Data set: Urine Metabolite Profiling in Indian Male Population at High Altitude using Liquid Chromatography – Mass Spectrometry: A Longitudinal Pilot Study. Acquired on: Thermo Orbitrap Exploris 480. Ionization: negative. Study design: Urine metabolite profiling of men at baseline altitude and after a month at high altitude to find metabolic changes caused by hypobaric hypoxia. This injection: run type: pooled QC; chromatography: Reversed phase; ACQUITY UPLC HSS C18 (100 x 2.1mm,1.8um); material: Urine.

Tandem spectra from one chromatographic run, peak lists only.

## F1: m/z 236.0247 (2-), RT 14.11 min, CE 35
197.0543 / 100; 79.9571 / 84; 229.0170 / 45; 243.0326 / 32; 101.9407 / 22; 145.9305 / 22; 197.5560 / 16; 149.0604 / 15; 163.0760 / 12; 287.0588 / 11

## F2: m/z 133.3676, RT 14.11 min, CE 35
132.8676 / 100; 133.0504 / 2

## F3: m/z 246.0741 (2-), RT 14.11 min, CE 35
246.0744 / 100; 96.9599 / 81; 395.1891 / 28; 396.1923 / 8; 79.9571 / 5; 98.9556 / 4; 226.3889 / 3; 178.0504 / 3; 81.9531 / 2

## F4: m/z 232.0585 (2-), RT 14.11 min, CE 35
232.0588 / 100; 96.9599 / 39; 367.1576 / 18; 157.9309 / 18; 79.9571 / 12; 129.9361 / 12; 141.9360 / 10; 186.9335 / 8; 80.9650 / 7; 134.8650 / 6

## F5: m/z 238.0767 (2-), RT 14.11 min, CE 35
238.0768 / 100; 96.9598 / 92; 379.1941 / 34; 79.9571 / 15; 197.0543 / 10; 198.0537 / 9; 380.1971 / 9; 197.5559 / 8; 81.9529 / 6; 98.9556 / 3

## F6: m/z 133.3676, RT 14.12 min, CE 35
87.0450 / 100; 96.9694 / 90

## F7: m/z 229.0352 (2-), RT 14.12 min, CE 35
189.0569 / 100; 79.9571 / 76; 229.0352 / 36; 189.5586 / 25; 271.0639 / 16; 378.1132 / 12; 199.0065 / 10; 185.9986 / 6; 226.3864 / 4; 149.0787 / 4

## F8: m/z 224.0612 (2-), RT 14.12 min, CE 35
224.0612 / 100; 96.9598 / 59; 351.1627 / 30; 352.1662 / 8; 226.3936 / 2; 98.9556 / 2; 353.1594 / 1

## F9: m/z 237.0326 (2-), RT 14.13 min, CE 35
197.0543 / 100; 79.9571 / 77; 96.9599 / 55; 237.0327 / 31; 197.5561 / 24; 379.1941 / 21; 287.0588 / 13; 238.5782 / 12; 229.0169 / 9; 394.1084 / 7

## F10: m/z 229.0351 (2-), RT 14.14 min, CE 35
189.0569 / 100; 79.9571 / 75; 229.0352 / 34; 189.5586 / 23; 271.0638 / 17; 378.1133 / 11; 199.0066 / 7; 185.9986 / 7; 226.3896 / 5; 149.0787 / 3

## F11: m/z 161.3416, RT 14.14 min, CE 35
125.8728 / 100; 79.9571 / 74; 131.0345 / 64; 99.0447 / 47; 59.0137 / 39; 85.0290 / 38

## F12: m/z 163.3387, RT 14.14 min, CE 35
119.0501 / 100; 127.8697 / 61; 125.8730 / 41; 120.0453 / 38; 44.9981 / 33; 132.9389 / 25; 107.8898 / 25; 144.8246 / 23; 98.8570 / 23

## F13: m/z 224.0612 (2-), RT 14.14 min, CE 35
224.0612 / 100; 96.9598 / 59; 351.1628 / 30; 352.1655 / 6; 226.3896 / 3; 98.9556 / 2

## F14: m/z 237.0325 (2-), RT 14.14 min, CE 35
197.0543 / 100; 79.9571 / 84; 96.9598 / 82; 379.1942 / 37; 237.0326 / 29; 197.5560 / 24; 238.5786 / 20; 394.1082 / 13; 287.0587 / 11; 229.0171 / 9

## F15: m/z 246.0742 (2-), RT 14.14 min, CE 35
246.0743 / 100; 96.9598 / 86; 395.1891 / 31; 396.1927 / 7; 98.9557 / 4; 79.9571 / 3; 226.3810 / 2; 226.3972 / 2

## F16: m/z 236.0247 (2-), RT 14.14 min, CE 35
197.0543 / 100; 79.9571 / 99; 229.0170 / 34; 243.0326 / 26; 197.5560 / 17; 149.0605 / 14; 163.0759 / 12; 287.0585 / 11; 101.9407 / 11; 226.3892 / 9

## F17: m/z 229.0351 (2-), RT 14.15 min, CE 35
189.0569 / 100; 79.9572 / 73; 229.0352 / 33; 189.5586 / 23; 271.0641 / 16; 378.1136 / 11; 199.0067 / 8; 185.9988 / 7; 149.0786 / 4; 190.0593 / 3

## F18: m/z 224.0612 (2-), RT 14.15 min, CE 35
224.0612 / 100; 96.9598 / 53; 351.1628 / 28; 352.1659 / 7; 98.9556 / 2; 226.3969 / 2; 226.3810 / 2

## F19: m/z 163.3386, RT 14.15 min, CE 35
119.0498 / 100; 127.8699 / 57; 120.0454 / 49; 125.8730 / 40; 143.9173 / 31; 77.9756 / 29; 81.9477 / 28

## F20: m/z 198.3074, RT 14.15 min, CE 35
162.8387 / 100; 160.8417 / 37

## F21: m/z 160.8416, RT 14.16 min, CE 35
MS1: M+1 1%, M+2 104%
160.8418 / 100; 125.8732 / 2; 99.0450 / 2; 59.0138 / 2; 57.0345 / 2; 79.9571 / 2; 85.0294 / 1; 90.0878 / 1; 159.1088 / 1; 121.8345 / 1

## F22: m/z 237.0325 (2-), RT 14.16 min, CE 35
96.9598 / 100; 197.0544 / 85; 79.9571 / 66; 379.1944 / 42; 237.0327 / 34; 238.5785 / 27; 197.5559 / 17; 287.0592 / 12; 226.3845 / 9; 394.1075 / 7

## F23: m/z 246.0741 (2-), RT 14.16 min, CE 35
246.0744 / 100; 96.9598 / 79; 395.1890 / 30; 396.1926 / 8; 226.3949 / 4; 79.9571 / 3; 98.9556 / 3

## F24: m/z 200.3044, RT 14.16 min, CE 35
162.8387 / 100; 164.8358 / 91; 163.8391 / 3; 158.1182 / 3

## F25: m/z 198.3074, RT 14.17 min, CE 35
162.8387 / 100; 160.8417 / 34; 163.8389 / 2

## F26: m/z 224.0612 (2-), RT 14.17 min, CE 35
224.0612 / 100; 96.9599 / 52; 351.1628 / 28; 352.1664 / 5; 226.3827 / 2; 98.9555 / 2; 226.3982 / 1; 197.0674 / 1

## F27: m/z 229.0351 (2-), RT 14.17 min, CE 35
189.0569 / 100; 79.9571 / 82; 229.0352 / 34; 189.5585 / 23; 271.0639 / 18; 378.1133 / 12; 199.0063 / 9; 149.0785 / 7; 185.9990 / 6; 226.3926 / 6

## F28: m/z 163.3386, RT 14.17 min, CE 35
119.0501 / 100; 44.9981 / 36; 127.8702 / 28; 120.0452 / 24; 81.9755 / 17; 122.8466 / 14

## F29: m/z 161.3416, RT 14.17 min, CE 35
59.0138 / 100; 99.0448 / 89; 85.0293 / 58; 125.8732 / 56; 131.0345 / 50; 79.9572 / 47; 153.0264 / 32; 139.0671 / 31; 73.0292 / 30; 57.0345 / 29

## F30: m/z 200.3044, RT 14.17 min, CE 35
162.8388 / 100; 164.8358 / 87; 87.0450 / 2; 165.8360 / 2; 158.1182 / 2; 163.8393 / 2

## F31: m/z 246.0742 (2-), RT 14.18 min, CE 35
246.0744 / 100; 96.9599 / 81; 395.1894 / 28; 396.1927 / 7; 226.3896 / 5; 98.9557 / 3; 79.9571 / 2; 247.5744 / 2

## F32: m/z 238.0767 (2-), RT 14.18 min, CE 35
238.0769 / 100; 96.9599 / 91; 379.1943 / 32; 380.1971 / 8; 226.3926 / 6; 79.9572 / 4; 98.9557 / 3; 197.0545 / 3

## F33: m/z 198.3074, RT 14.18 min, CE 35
162.8387 / 100; 160.8417 / 41

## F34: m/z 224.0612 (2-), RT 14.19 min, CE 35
224.0612 / 100; 96.9598 / 59; 351.1627 / 31; 352.1659 / 6; 226.3894 / 5; 98.9556 / 2

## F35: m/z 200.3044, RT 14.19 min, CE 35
162.8387 / 100; 164.8358 / 89; 158.1183 / 2; 87.0449 / 2

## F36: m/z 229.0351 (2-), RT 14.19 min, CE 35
189.0569 / 100; 79.9571 / 62; 229.0352 / 31; 189.5585 / 21; 271.0640 / 13; 378.1138 / 11; 199.0067 / 6; 185.9989 / 6; 226.3832 / 5; 272.0672 / 3

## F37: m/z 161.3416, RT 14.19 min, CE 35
125.8729 / 100; 59.0138 / 88; 57.0345 / 62; 79.9571 / 50; 99.0450 / 50; 131.0347 / 47; 85.0294 / 40; 90.8894 / 30; 149.9461 / 28; 74.0245 / 28

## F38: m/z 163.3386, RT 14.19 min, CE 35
119.0500 / 100; 127.8698 / 50; 125.8728 / 18; 120.0454 / 16

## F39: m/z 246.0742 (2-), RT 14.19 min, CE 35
246.0744 / 100; 96.9598 / 76; 395.1893 / 27; 396.1922 / 8; 226.3857 / 5; 98.9556 / 3

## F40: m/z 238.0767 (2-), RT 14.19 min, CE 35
238.0769 / 100; 96.9598 / 83; 379.1941 / 29; 380.1975 / 7; 226.3926 / 5; 79.9571 / 4; 197.0541 / 4; 98.9555 / 3; 197.5560 / 2

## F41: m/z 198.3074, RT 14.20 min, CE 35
162.8387 / 100; 160.8417 / 33

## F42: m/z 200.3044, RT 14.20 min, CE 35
162.8388 / 100; 164.8358 / 92; 87.0450 / 3; 163.8393 / 3; 165.8362 / 2; 139.1125 / 2

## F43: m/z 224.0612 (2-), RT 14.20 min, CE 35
224.0613 / 100; 96.9599 / 58; 351.1628 / 32; 352.1660 / 7; 226.3970 / 3; 226.3809 / 2; 98.9556 / 2; 197.0677 / 2; 225.5722 / 1

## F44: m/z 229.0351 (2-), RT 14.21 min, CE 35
189.0569 / 100; 79.9572 / 74; 229.0353 / 33; 189.5585 / 22; 271.0642 / 17; 378.1133 / 10; 199.0065 / 10; 185.9989 / 5; 149.0785 / 5; 226.3956 / 4

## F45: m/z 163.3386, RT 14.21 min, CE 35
119.0501 / 100; 127.8699 / 40; 120.0453 / 22; 136.0401 / 21; 59.0137 / 16

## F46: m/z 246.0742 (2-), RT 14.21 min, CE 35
246.0744 / 100; 96.9599 / 82; 395.1890 / 31; 396.1920 / 8; 98.9556 / 3; 226.3962 / 3; 79.9571 / 3; 226.3799 / 2

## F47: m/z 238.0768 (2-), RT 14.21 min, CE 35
238.0770 / 100; 96.9599 / 91; 379.1942 / 31; 380.1975 / 7; 79.9572 / 5; 98.9554 / 4; 226.3815 / 3; 198.0562 / 3; 239.5778 / 3; 226.3979 / 3

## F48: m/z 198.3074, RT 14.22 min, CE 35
162.8387 / 100; 160.8417 / 37; 163.8391 / 2

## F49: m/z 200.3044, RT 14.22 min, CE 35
162.8387 / 100; 164.8357 / 88; 163.8392 / 2; 165.8361 / 2

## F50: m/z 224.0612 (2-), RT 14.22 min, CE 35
224.0612 / 100; 96.9599 / 59; 351.1628 / 30; 352.1662 / 7; 226.3831 / 3; 98.9556 / 2

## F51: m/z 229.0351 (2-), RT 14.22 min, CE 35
189.0569 / 100; 79.9571 / 74; 229.0353 / 33; 189.5586 / 20; 271.0640 / 17; 378.1133 / 10; 199.0063 / 9; 185.9987 / 8; 149.0786 / 5; 226.3932 / 5

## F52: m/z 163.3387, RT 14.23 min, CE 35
119.0500 / 100; 127.8702 / 53; 120.0451 / 36; 125.8728 / 24; 136.0398 / 20; 147.0442 / 15

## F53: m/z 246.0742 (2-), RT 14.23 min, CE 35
246.0743 / 100; 96.9598 / 76; 395.1890 / 29; 396.1917 / 7; 226.3816 / 3; 98.9555 / 3; 226.3981 / 2; 79.9571 / 2

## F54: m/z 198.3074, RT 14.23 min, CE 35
162.8387 / 100; 160.8418 / 37

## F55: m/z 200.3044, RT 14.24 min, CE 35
162.8387 / 100; 164.8358 / 95; 163.8394 / 4; 158.1179 / 2

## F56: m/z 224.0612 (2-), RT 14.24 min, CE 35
224.0613 / 100; 96.9599 / 56; 351.1628 / 30; 352.1659 / 5; 226.3890 / 5; 98.9556 / 2; 163.1125 / 1; 59.0137 / 1

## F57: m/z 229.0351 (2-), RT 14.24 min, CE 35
189.0569 / 100; 79.9572 / 74; 229.0352 / 33; 189.5585 / 21; 271.0640 / 17; 378.1139 / 11; 199.0063 / 10; 185.9988 / 7; 149.0786 / 7; 226.3864 / 5

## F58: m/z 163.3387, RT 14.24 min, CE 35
119.0499 / 100; 127.8700 / 76; 120.0452 / 44; 136.0399 / 28

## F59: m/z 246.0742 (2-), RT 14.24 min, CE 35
246.0743 / 100; 96.9598 / 80; 395.1891 / 30; 396.1926 / 6; 98.9555 / 3; 226.3814 / 3; 226.3979 / 2; 247.5742 / 2; 79.9572 / 2

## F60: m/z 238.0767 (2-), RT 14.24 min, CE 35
238.0769 / 100; 96.9599 / 92; 379.1943 / 33; 380.1974 / 7; 79.9571 / 6; 226.3964 / 3; 197.0537 / 3; 81.9530 / 3; 98.9556 / 3; 198.0557 / 3

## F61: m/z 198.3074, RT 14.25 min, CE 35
162.8387 / 100; 160.8418 / 38; 163.8393 / 2

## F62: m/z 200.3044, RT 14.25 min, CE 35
162.8387 / 100; 164.8358 / 91; 139.1124 / 3; 87.0449 / 3; 165.8364 / 3; 163.8390 / 2; 158.1183 / 2

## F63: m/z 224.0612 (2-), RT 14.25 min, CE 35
224.0613 / 100; 96.9599 / 57; 351.1628 / 32; 352.1658 / 6; 226.3866 / 4; 98.9557 / 1; 197.0672 / 1

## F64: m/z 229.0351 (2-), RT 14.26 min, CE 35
189.0569 / 100; 79.9572 / 74; 229.0353 / 42; 189.5585 / 20; 271.0639 / 18; 378.1135 / 12; 199.0066 / 9; 185.9988 / 8; 149.0787 / 4; 226.3845 / 4

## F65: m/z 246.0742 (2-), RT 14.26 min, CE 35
246.0744 / 100; 96.9599 / 79; 395.1892 / 31; 396.1922 / 7; 98.9557 / 3; 226.3958 / 3; 79.9571 / 2; 247.5751 / 2; 226.3795 / 2; 397.1916 / 2

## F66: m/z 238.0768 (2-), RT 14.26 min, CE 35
238.0769 / 100; 96.9598 / 87; 379.1941 / 30; 79.9572 / 8; 380.1975 / 7; 197.5558 / 5; 226.3918 / 5; 198.0519 / 4; 197.0544 / 3; 81.9528 / 3

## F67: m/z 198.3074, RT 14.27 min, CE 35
162.8387 / 100; 160.8417 / 34

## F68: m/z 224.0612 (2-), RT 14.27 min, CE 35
224.0613 / 100; 96.9599 / 60; 351.1629 / 31; 352.1663 / 7; 98.9557 / 2; 226.3815 / 2; 226.3971 / 2; 181.1232 / 1; 197.0677 / 1; 353.1575 / 1

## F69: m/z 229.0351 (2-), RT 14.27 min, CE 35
189.0569 / 100; 79.9572 / 75; 229.0353 / 29; 189.5586 / 21; 271.0640 / 18; 378.1135 / 11; 199.0064 / 8; 185.9989 / 6; 149.0786 / 5; 226.3949 / 4

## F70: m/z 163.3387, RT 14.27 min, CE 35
119.0500 / 100; 127.8699 / 44; 120.0454 / 26; 136.0401 / 23; 125.8728 / 20; 59.0138 / 11

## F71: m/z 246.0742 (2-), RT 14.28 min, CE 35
246.0744 / 100; 96.9599 / 77; 395.1892 / 29; 396.1918 / 8; 226.3839 / 4; 98.9558 / 4; 79.9572 / 2; 397.1948 / 2

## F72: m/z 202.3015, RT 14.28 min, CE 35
164.8358 / 100; 166.8329 / 28; 165.8364 / 3

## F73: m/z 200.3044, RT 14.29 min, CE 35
162.8388 / 100; 164.8358 / 90; 163.8392 / 3; 139.1125 / 3

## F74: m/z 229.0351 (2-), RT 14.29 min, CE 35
189.0569 / 100; 79.9571 / 69; 229.0353 / 30; 189.5585 / 23; 271.0639 / 15; 378.1132 / 11; 199.0066 / 9; 185.9986 / 7; 226.3968 / 3; 149.0784 / 3

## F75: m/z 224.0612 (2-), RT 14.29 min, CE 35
224.0612 / 100; 96.9599 / 63; 351.1628 / 33; 352.1664 / 7; 226.3893 / 5; 98.9556 / 3; 197.0675 / 2; 181.1226 / 2; 163.1127 / 1

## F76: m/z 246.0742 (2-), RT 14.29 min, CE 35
246.0743 / 100; 96.9598 / 85; 395.1890 / 31; 396.1926 / 10; 226.3864 / 5; 98.9556 / 3; 79.9571 / 2

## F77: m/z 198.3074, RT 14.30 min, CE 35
162.8387 / 100; 160.8418 / 36; 163.8391 / 2

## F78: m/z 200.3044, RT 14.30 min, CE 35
162.8388 / 100; 164.8358 / 96; 158.1185 / 3; 113.0607 / 2; 165.8360 / 2

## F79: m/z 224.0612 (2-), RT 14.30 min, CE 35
224.0612 / 100; 96.9599 / 58; 351.1629 / 28; 352.1658 / 7; 226.3894 / 4; 98.9557 / 3; 163.1127 / 2; 197.0674 / 2; 181.1224 / 1; 353.1584 / 1

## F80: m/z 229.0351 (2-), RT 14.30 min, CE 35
189.0570 / 100; 79.9572 / 71; 229.0353 / 35; 189.5586 / 23; 271.0642 / 13; 378.1132 / 11; 199.0065 / 9; 226.3855 / 6; 149.0786 / 6; 185.9990 / 5

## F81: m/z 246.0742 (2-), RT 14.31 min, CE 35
246.0743 / 100; 96.9598 / 85; 395.1892 / 31; 396.1920 / 7; 226.3895 / 5; 98.9556 / 3; 397.1898 / 2; 79.9570 / 2

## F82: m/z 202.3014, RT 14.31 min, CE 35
164.8358 / 100; 166.8329 / 28; 165.8362 / 3

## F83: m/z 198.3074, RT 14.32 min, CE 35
162.8387 / 100; 160.8417 / 40; 155.1075 / 2; 163.8394 / 2

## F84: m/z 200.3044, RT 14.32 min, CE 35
162.8387 / 100; 164.8358 / 99; 158.1185 / 4; 87.0449 / 3; 163.8394 / 2; 139.1127 / 2

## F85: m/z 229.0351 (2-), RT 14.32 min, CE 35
189.0569 / 100; 79.9571 / 71; 229.0352 / 34; 189.5586 / 21; 271.0640 / 15; 378.1133 / 11; 199.0066 / 8; 185.9987 / 6; 226.3862 / 5; 149.0783 / 4

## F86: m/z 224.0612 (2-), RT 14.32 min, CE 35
224.0613 / 100; 96.9599 / 59; 351.1627 / 32; 352.1658 / 7; 226.3854 / 5; 181.1228 / 4; 197.0676 / 3; 163.1125 / 2; 59.0138 / 2; 98.9556 / 2

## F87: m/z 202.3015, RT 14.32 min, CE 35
164.8357 / 100; 166.8328 / 30; 116.9284 / 5

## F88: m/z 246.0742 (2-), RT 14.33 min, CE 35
246.0743 / 100; 96.9598 / 91; 395.1889 / 34; 396.1921 / 8; 226.3972 / 3; 226.3804 / 3; 98.9556 / 2; 79.9572 / 2

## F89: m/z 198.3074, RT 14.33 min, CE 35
162.8387 / 100; 160.8417 / 36; 163.8393 / 3

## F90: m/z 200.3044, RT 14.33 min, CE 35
162.8388 / 100; 164.8358 / 86; 158.1184 / 3; 139.1127 / 3

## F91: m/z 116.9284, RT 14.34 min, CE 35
116.9284 / 100; 73.0293 / 3; 99.9256 / 3; 59.0137 / 1; 74.0246 / 1

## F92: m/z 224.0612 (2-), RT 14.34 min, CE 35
224.0612 / 100; 96.9598 / 65; 351.1626 / 34; 352.1659 / 7; 226.3857 / 6; 181.1227 / 5; 163.1123 / 4; 197.0676 / 4; 59.0138 / 3; 98.9556 / 3

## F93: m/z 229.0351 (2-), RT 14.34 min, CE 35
189.0568 / 100; 79.9571 / 74; 229.0351 / 29; 189.5585 / 21; 271.0636 / 14; 378.1136 / 9; 199.0064 / 7; 185.9987 / 6; 226.3835 / 5; 149.0783 / 5

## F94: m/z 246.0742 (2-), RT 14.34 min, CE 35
246.0743 / 100; 96.9598 / 81; 395.1888 / 32; 396.1918 / 7; 226.3817 / 4; 98.9557 / 4; 226.3979 / 3; 79.9572 / 2; 116.9282 / 2

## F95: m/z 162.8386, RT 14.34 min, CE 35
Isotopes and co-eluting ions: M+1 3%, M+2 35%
162.8387 / 100; 119.9074 / 31; 119.0500 / 22; 44.9982 / 8; 120.0454 / 8; 127.8700 / 6; 136.0401 / 4; 59.0138 / 4; 125.8730 / 3; 147.0450 / 2

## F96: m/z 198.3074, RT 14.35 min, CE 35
162.8387 / 100; 160.8417 / 38; 163.8391 / 2

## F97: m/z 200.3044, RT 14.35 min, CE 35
162.8388 / 100; 164.8358 / 93; 158.1184 / 4; 139.1127 / 3; 165.8359 / 3; 163.8393 / 2

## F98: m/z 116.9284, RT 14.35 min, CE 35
116.9284 / 100; 73.0294 / 4; 99.9256 / 3; 59.0137 / 2; 74.0247 / 1

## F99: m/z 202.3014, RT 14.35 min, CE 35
164.8358 / 100; 166.8328 / 28; 116.9284 / 3; 165.8364 / 2

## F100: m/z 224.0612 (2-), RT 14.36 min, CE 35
224.0612 / 100; 96.9598 / 61; 351.1627 / 31; 352.1660 / 8; 197.0676 / 6; 226.3893 / 6; 181.1230 / 5; 163.1124 / 3; 59.0138 / 3; 154.0619 / 2

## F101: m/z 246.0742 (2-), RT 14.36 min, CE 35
246.0744 / 100; 96.9599 / 94; 395.1890 / 32; 396.1923 / 9; 226.3893 / 6; 79.9572 / 4; 98.9556 / 4; 203.1436 / 3; 128.0351 / 2

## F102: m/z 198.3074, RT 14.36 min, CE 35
162.8387 / 100; 160.8417 / 36; 74.0245 / 3; 155.1073 / 2

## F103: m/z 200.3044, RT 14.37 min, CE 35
162.8387 / 100; 164.8358 / 86; 158.1181 / 3; 139.1128 / 3

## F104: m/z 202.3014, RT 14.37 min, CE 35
164.8358 / 100; 166.8328 / 29; 165.8359 / 2

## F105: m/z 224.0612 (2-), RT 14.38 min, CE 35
224.0613 / 100; 96.9599 / 60; 351.1629 / 34; 197.0677 / 8; 181.1230 / 8; 163.1125 / 8; 226.3867 / 7; 352.1656 / 7; 59.0137 / 4; 98.9556 / 4

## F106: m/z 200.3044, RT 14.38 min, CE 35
162.8388 / 100; 164.8358 / 98; 139.1125 / 3; 158.1182 / 3; 87.0450 / 2; 165.8365 / 2

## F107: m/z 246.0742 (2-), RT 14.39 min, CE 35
96.9598 / 100; 246.0743 / 85; 395.1890 / 31; 396.1921 / 8; 226.3818 / 4; 98.9555 / 4; 128.0350 / 4; 203.1439 / 3; 79.9572 / 3; 178.0506 / 3

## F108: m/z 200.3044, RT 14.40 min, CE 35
162.8387 / 100; 164.8358 / 92; 163.8392 / 4; 139.1126 / 3; 87.0450 / 3; 158.1185 / 3; 165.8368 / 2; 113.0606 / 2

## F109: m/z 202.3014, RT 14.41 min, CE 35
164.8358 / 100; 166.8328 / 31

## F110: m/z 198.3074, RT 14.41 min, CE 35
162.8388 / 100; 160.8418 / 37; 155.1074 / 3; 74.0246 / 3

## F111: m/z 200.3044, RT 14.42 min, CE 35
162.8387 / 100; 164.8358 / 88; 158.1184 / 4; 139.1124 / 3; 87.0449 / 3; 165.8357 / 2

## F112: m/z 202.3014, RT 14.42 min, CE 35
164.8358 / 100; 166.8328 / 31; 165.8361 / 2

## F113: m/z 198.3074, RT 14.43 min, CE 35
162.8387 / 100; 160.8418 / 38; 155.1076 / 4; 74.0245 / 3

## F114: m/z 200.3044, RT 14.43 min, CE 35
162.8388 / 100; 164.8358 / 88; 158.1185 / 4; 87.0450 / 3; 139.1126 / 3; 113.0606 / 2; 163.8394 / 2

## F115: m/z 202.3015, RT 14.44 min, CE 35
164.8357 / 100; 166.8328 / 33; 59.0138 / 2

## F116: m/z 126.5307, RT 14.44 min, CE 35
41.9985 / 100; 41.0145 / 57; 55.0301 / 17; 98.0358 / 4; 83.0500 / 2

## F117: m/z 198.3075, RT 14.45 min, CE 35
162.8387 / 100; 160.8417 / 37; 155.1074 / 3; 163.8393 / 3; 74.0245 / 2

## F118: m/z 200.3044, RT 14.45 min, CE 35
162.8387 / 100; 164.8358 / 93; 158.1181 / 4; 87.0449 / 3; 165.8363 / 2; 139.1127 / 2
